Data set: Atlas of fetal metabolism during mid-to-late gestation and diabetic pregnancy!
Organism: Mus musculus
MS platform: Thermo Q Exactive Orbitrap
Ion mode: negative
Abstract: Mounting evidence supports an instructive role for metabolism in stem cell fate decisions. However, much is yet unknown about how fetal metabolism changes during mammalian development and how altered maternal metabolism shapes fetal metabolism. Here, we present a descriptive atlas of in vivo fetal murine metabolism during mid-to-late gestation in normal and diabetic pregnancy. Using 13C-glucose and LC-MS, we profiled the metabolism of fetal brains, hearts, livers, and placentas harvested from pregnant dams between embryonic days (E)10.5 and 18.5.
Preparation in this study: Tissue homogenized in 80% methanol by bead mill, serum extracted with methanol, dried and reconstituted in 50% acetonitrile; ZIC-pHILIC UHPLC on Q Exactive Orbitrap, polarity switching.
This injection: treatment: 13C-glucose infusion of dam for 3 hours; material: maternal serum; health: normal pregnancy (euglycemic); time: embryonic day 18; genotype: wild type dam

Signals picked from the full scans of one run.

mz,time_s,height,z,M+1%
284.048,407,8.7e4,-,-
232.923,407,8.3e4,-,-
165.836,407,8.0e4,-,-
80.964,407,7.4e4,-,-
163.839,407,7.4e4,-,-
297.057,407,6.9e4,-,-
167.027,407,6.6e4,-,-
160.023,407,6.5e4,-,-
213.076,407,6.4e4,-,-
312.883,407,5.8e4,-,-
188.092,407,5.7e4,-,-
320.091,407,4.3e4,-,-
285.119,410,5.2e5,-,-
368.046,410,4.8e5,-,-
252.099,410,4.8e5,-,-
366.048,410,4.5e5,-,-
330.018,410,3.8e5,-,-
162.067,410,3.7e5,-,-
332.016,410,3.7e5,1,32
289.079,410,3.7e5,-,-
259.122,410,3.3e5,-,-
283.029,410,3.2e5,-,-
322.099,410,3.0e5,-,-
173.008,410,2.9e5,-,-
220.057,410,2.6e5,-,-
336.038,410,2.4e5,-,-
294.086,410,2.1e5,-,-
221.040,410,2.0e5,-,-
132.056,410,2.0e5,-,-
110.974,410,1.9e5,-,-
222.064,410,1.7e5,-,-
160.840,410,1.6e5,-,-
313.055,410,1.5e5,-,-
252.940,410,1.5e5,-,-
214.048,410,1.4e5,-,-
335.026,410,1.3e5,-,-
295.099,410,1.3e5,-,-
289.069,410,1.3e5,-,-
236.076,410,1.2e5,-,-
290.990,410,1.2e5,-,-
